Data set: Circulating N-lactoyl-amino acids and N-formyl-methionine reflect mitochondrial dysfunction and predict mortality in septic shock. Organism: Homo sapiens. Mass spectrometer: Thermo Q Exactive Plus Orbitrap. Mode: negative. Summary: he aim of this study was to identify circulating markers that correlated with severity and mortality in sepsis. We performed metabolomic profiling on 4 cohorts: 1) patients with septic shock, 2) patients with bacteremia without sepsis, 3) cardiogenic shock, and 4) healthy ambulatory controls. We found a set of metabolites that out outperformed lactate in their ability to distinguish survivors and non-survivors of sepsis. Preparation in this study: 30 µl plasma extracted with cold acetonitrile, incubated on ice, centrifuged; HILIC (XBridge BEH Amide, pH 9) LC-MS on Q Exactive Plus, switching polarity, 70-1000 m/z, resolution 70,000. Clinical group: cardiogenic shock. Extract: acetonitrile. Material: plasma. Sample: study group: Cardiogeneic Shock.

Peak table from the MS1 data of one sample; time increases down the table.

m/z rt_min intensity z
479.229 3.78 7.9e4 -
328.998 3.78 7.5e4 -
118.042 3.78 6.6e4 -
92.975 3.78 6.0e4 -
139.051 3.78 6.0e4 -
118.970 3.78 5.7e4 -
125.025 3.78 4.0e4 -
169.087 3.78 3.4e4 -
205.072 3.78 3.3e4 -
312.909 3.80 2.3e5 1
495.037 3.80 2.3e5 -
236.103 3.80 2.2e5 -
492.188 3.80 2.1e5 -
93.035 3.80 2.0e5 -
233.084 3.80 1.9e5 -
230.023 3.80 1.8e5 -
137.025 3.80 1.6e5 -
130.087 3.80 1.4e5 -
497.034 3.80 1.3e5 -
160.008 3.80 1.3e5 -
381.133 3.80 1.3e5 -
150.056 3.80 1.2e5 -
157.087 3.80 1.1e5 -
143.072 3.80 1.1e5 -
325.166 3.80 1.1e5 -
88.041 3.80 9.4e4 -
259.013 3.80 9.3e4 -
143.131 3.80 8.9e4 -
482.159 3.80 8.8e4 -
177.041 3.80 8.6e4 -
137.987 3.80 8.3e4 -
289.189 3.80 7.9e4 -
97.030 3.80 7.9e4 -
631.242 3.80 7.6e4 -
223.028 3.80 6.7e4 -
208.062 3.80 6.6e4 -
336.899 3.80 5.2e4 -
500.279 3.80 5.0e4 -
96.960 3.80 4.9e4 -
153.019 3.80 4.4e4 -
266.835 3.80 3.6e4 -
224.028 3.82 6.2e5 -
207.014 3.82 3.9e5 -
303.002 3.82 1.7e5 -
163.007 3.82 1.6e5 -
323.134 3.82 1.4e5 -
300.019 3.82 1.3e5 -
226.024 3.82 1.3e5 -
242.044 3.82 1.1e5 -
206.018 3.82 9.8e4 -
235.069 3.82 8.3e4 -
448.162 3.82 7.5e4 -
197.046 3.82 7.5e4 -
148.041 3.82 6.9e4 -
87.020 3.82 6.3e4 -
359.152 3.82 5.9e4 -
166.051 3.82 5.4e4 -
341.088 3.82 5.1e4 -
112.896 3.82 4.4e4 -
100.023 3.84 7.4e5 -
135.895 3.84 6.9e5 1
210.932 3.84 4.2e5 -
144.013 3.84 3.6e5 -
160.936 3.84 3.2e5 -
539.251 3.84 3.2e5 1
144.103 3.84 2.5e5 -
157.028 3.84 1.5e5 -
167.837 3.84 1.2e5 -
369.083 3.84 1.0e5 -
229.120 3.84 1.0e5 -
209.934 3.84 1.0e5 -
262.039 3.84 9.7e4 -
159.939 3.84 8.8e4 -
171.832 3.84 6.8e4 -
159.025 3.84 5.7e4 -
102.038 3.84 5.1e4 -
192.912 3.84 4.1e4 -
336.073 3.86 5.3e5 -
213.018 3.86 3.9e5 -
220.971 3.86 3.5e5 -
181.072 3.86 3.1e5 -
132.900 3.86 3.1e5 -
162.843 3.86 3.1e5 -
164.840 3.86 2.8e5 -
121.051 3.86 2.4e5 -
219.038 3.86 1.8e5 -
193.036 3.86 1.6e5 -
222.968 3.86 1.4e5 -
238.913 3.86 1.3e5 -
286.912 3.86 1.3e5 -
251.095 3.86 1.3e5 -
215.015 3.86 1.2e5 -
166.984 3.86 1.1e5 -
195.906 3.86 1.1e5 -
525.126 3.86 1.0e5 -
503.193 3.86 7.5e4 -
159.845 3.86 7.2e4 -
291.084 3.86 6.3e4 -
221.035 3.86 6.3e4 -
248.064 3.86 6.2e4 -
401.182 3.86 6.1e4 -
275.036 3.86 5.7e4 -
168.832 3.86 5.7e4 -
281.055 3.86 5.0e4 -
267.124 3.86 4.8e4 -
202.961 3.86 3.3e4 -
96.970 3.88 7.7e5 -
268.055 3.88 3.2e5 -
115.015 3.88 2.7e5 -
138.876 3.88 2.6e5 -
343.995 3.88 2.5e5 -
308.078 3.88 2.5e5 -
305.044 3.88 2.0e5 -
511.256 3.88 1.9e5 -
231.028 3.88 1.7e5 -
147.047 3.88 1.6e5 -
175.025 3.88 1.6e5 -
249.061 3.88 1.6e5 -
298.043 3.88 1.5e5 -
355.068 3.88 1.3e5 -
267.074 3.88 1.3e5 -
261.001 3.88 1.2e5 -
166.836 3.88 1.1e5 -
225.098 3.88 1.1e5 -
225.114 3.88 1.0e5 -
329.088 3.88 9.0e4 -
171.114 3.88 7.5e4 -
303.050 3.88 6.8e4 -
277.110 3.88 6.8e4 -
259.076 3.88 6.7e4 -
275.982 3.88 6.6e4 -
132.947 3.88 6.3e4 -
350.089 3.88 6.2e4 -
173.057 3.88 6.2e4 -
162.023 3.88 6.1e4 -
354.073 3.88 6.0e4 -
127.040 3.88 5.7e4 -
233.025 3.88 4.9e4 -
233.067 3.88 4.9e4 -
114.031 3.88 4.7e4 -
163.025 3.88 4.4e4 -
142.087 3.88 4.2e4 -
161.009 3.88 3.9e4 -
146.051 3.88 3.8e4 -
135.971 3.88 3.7e4 -
525.271 3.90 6.9e5 1
150.887 3.90 5.9e5 -
399.167 3.90 5.0e5 -
330.029 3.90 4.0e5 -
208.846 3.90 3.3e5 -
276.978 3.90 2.8e5 -
158.021 3.90 2.7e5 -
191.074 3.90 2.4e5 -
136.878 3.90 2.4e5 -
154.881 3.90 2.2e5 -
295.121 3.90 1.6e5 -
157.037 3.90 1.2e5 -
355.104 3.90 1.2e5 -
278.975 3.90 1.1e5 -
399.095 3.90 1.0e5 -
175.019 3.90 9.8e4 -
227.129 3.90 9.7e4 -
196.039 3.90 9.3e4 -
331.919 3.90 9.2e4 -
226.817 3.90 8.9e4 -
471.261 3.90 8.3e4 -
140.873 3.90 7.7e4 -
77.007 3.90 7.2e4 -
128.999 3.90 6.5e4 -
166.861 3.90 6.0e4 -
168.858 3.90 5.8e4 -
307.120 3.90 5.7e4 -
228.814 3.90 4.8e4 -
130.996 3.90 4.8e4 -
156.044 3.90 4.7e4 -
214.837 3.90 4.6e4 -
458.652 3.90 4.1e4 -
268.801 3.92 6.8e5 -
152.884 3.92 6.2e5 -
251.129 3.92 5.7e5 1
270.798 3.92 4.5e5 -
210.843 3.92 4.2e5 -
266.804 3.92 4.2e5 -
226.061 3.92 3.5e5 -
261.088 3.92 3.1e5 -
299.078 3.92 2.6e5 -
210.068 3.92 2.2e5 -
386.100 3.92 2.1e5 -
212.840 3.92 2.1e5 -
284.775 3.92 2.0e5 -
286.772 3.92 1.6e5 -
241.145 3.92 1.5e5 -
272.796 3.92 1.5e5 -
186.077 3.92 1.1e5 -
299.062 3.92 9.4e4 -
386.716 3.92 8.4e4 -
288.770 3.92 7.4e4 -
138.890 3.92 6.6e4 -
224.820 3.92 6.6e4 -
476.183 3.92 6.1e4 -
446.672 3.92 5.8e4 -
402.690 3.92 5.6e4 -
233.103 3.92 5.3e4 -
388.713 3.92 5.2e4 -
400.693 3.92 5.0e4 -
78.919 3.94 5.7e5 -
184.062 3.94 3.8e5 -
191.020 3.94 3.6e5 -
229.145 3.94 3.3e5 -
98.967 3.94 2.9e5 -
325.081 3.94 2.7e5 -
148.992 3.94 2.4e5 -
195.088 3.94 2.2e5 -
153.869 3.94 2.1e5 -
282.778 3.94 1.3e5 -
169.834 3.94 1.2e5 -
324.763 3.94 1.0e5 -
304.990 3.94 8.0e4 -
344.731 3.94 7.8e4 -
306.988 3.94 7.8e4 -
444.675 3.94 7.6e4 -
247.001 3.94 7.3e4 -
189.077 3.94 7.3e4 -
245.003 3.94 6.9e4 -
309.025 3.94 6.8e4 -
359.136 3.94 6.2e4 -
460.649 3.94 6.1e4 -
502.633 3.94 4.6e4 -
285.146 3.94 4.1e4 -
462.646 3.94 3.9e4 -
80.917 3.97 6.2e5 -
99.046 3.97 5.7e5 -
326.760 3.97 2.0e5 -
328.757 3.97 1.6e5 -
173.004 3.97 1.6e5 -
327.071 3.97 1.6e5 -
342.734 3.97 1.1e5 -
384.719 3.97 9.5e4 -
273.092 3.97 8.6e4 -
236.057 3.97 4.8e4 -
106.041 3.97 4.5e4 -
216.854 3.97 4.4e4 -
151.052 3.97 3.9e4 -
195.041 3.99 4.9e5 -
230.997 3.99 2.4e5 -
131.072 3.99 1.7e5 -
187.061 3.99 1.2e5 -
130.957 3.99 1.1e5 -
229.072 3.99 7.9e4 -
330.754 3.99 7.2e4 -
175.001 3.99 5.3e4 -
329.153 3.99 4.5e4 -
209.013 4.01 1.9e5 -
261.008 4.01 1.5e5 -
171.078 4.01 1.3e5 -
443.157 4.01 8.8e4 -
127.001 4.01 7.4e4 -
397.127 4.03 1.6e5 -
140.913 4.03 1.6e5 -
215.068 4.03 1.2e5 -
187.020 4.03 8.6e4 -
250.982 4.03 7.8e4 -
198.089 4.03 6.9e4 -
236.953 4.03 4.7e4 -
127.088 4.03 4.5e4 -
74.962 4.03 4.1e4 -
163.897 4.03 3.7e4 -
133.051 4.05 7.2e5 -
201.802 4.05 7.1e5 -
243.018 4.05 6.1e5 -
165.019 4.05 5.8e5 -
188.057 4.05 5.6e5 -
227.104 4.05 4.9e5 -
319.067 4.05 3.5e5 -
193.816 4.05 3.3e5 -
539.250 4.05 2.9e5 -
147.030 4.05 2.9e5 -
378.956 4.05 2.4e5 -
182.032 4.05 1.7e5 -
155.866 4.05 1.7e5 -
285.086 4.05 1.6e5 -
434.918 4.05 1.0e5 -
257.820 4.05 1.0e5 -
283.119 4.05 6.7e4 -
314.906 4.05 6.3e4 -
373.102 4.05 5.2e4 -
398.105 4.05 5.1e4 -
116.051 4.07 5.1e5 -
216.981 4.07 4.8e5 -
487.114 4.07 3.6e5 -
220.976 4.07 3.5e5 -
407.173 4.07 2.1e5 -
204.080 4.07 1.8e5 -
303.012 4.07 1.4e5 -
334.974 4.07 1.3e5 -
142.066 4.07 1.3e5 -
336.971 4.07 1.1e5 -
142.910 4.07 1.1e5 -
547.069 4.07 1.1e5 -
238.055 4.07 1.1e5 -
235.045 4.07 1.0e5 -
503.088 4.07 9.9e4 -
231.078 4.07 8.6e4 -
394.930 4.07 8.5e4 -
158.061 4.07 7.8e4 -
277.015 4.09 6.5e5 -
87.045 4.09 6.0e5 -
131.035 4.09 5.8e5 -
319.000 4.09 5.6e5 -
273.986 4.09 4.1e5 -
397.088 4.09 4.1e5 -
270.976 4.09 3.8e5 -
320.997 4.09 3.7e5 -
400.098 4.09 3.5e5 -
376.959 4.09 2.7e5 -
279.013 4.09 2.4e5 -
545.072 4.09 1.8e5 -
342.067 4.09 1.4e5 -
291.000 4.09 1.3e5 -
259.019 4.09 1.2e5 -
196.008 4.09 1.2e5 -
367.151 4.09 1.1e5 -
603.031 4.09 9.0e4 -
272.990 4.09 8.5e4 -
392.933 4.09 8.3e4 -
128.011 4.09 7.7e4 -
222.078 4.09 7.0e4 -
302.016 4.09 4.2e4 -
221.012 4.11 6.3e5 -
174.038 4.11 5.9e5 -
185.076 4.11 5.8e5 -
71.014 4.11 5.2e5 -
196.048 4.11 5.0e5 -
291.997 4.11 4.8e5 -
118.031 4.11 4.6e5 -
115.021 4.11 4.1e5 -
288.986 4.11 4.0e5 -
279.088 4.11 3.1e5 -
351.111 4.11 2.9e5 -
283.030 4.11 2.7e5 -
250.073 4.11 2.7e5 -
359.081 4.11 2.4e5 -
247.063 4.11 2.4e5 -
356.071 4.11 2.3e5 -
285.062 4.11 2.2e5 -
262.987 4.11 2.2e5 -
195.066 4.11 2.0e5 -
436.915 4.11 1.6e5 -
371.105 4.11 1.5e5 -
134.897 4.11 1.4e5 -
343.067 4.11 1.2e5 -
125.001 4.11 1.2e5 -
259.013 4.11 1.1e5 -
246.067 4.11 1.1e5 -
380.953 4.11 1.1e5 -
117.929 4.11 1.1e5 -
282.034 4.11 9.6e4 -
242.987 4.11 9.3e4 -
272.098 4.11 9.0e4 -
286.022 4.11 8.4e4 -
438.912 4.11 7.2e4 -
176.002 4.11 7.1e4 -
148.980 4.11 6.1e4 -
442.142 4.11 5.9e4 -
357.067 4.13 7.6e5 -
207.058 4.13 7.5e5 -
179.056 4.13 7.2e5 -
74.024 4.13 6.3e5 -
206.067 4.13 5.4e5 -
171.028 4.13 4.8e5 -
428.158 4.13 4.1e5 -
425.148 4.13 2.9e5 -
149.993 4.13 2.3e5 -
146.983 4.13 1.7e5 -
367.106 4.13 1.6e5 -
328.141 4.13 1.6e5 -
160.041 4.13 1.6e5 -
246.979 4.13 1.4e5 -
335.116 4.13 1.4e5 -
146.061 4.13 1.3e5 -
151.990 4.13 1.3e5 -
249.989 4.13 1.1e5 -
244.985 4.13 1.0e5 -
114.024 4.13 1.0e5 -
305.009 4.13 9.7e4 -
171.947 4.13 9.6e4 -
258.982 4.13 8.9e4 -
207.078 4.15 7.0e5 -
201.802 4.15 3.8e5 -
205.078 4.15 3.7e5 -
202.068 4.15 3.1e5 -
276.078 4.15 2.8e5 -
147.066 4.15 1.6e5 -
279.099 4.15 1.4e5 -
328.151 4.15 1.1e5 -
246.075 4.15 8.4e4 -
249.077 4.15 7.6e4 -
204.068 4.17 7.2e5 -
201.058 4.17 5.7e5 -
144.046 4.17 2.2e5 -
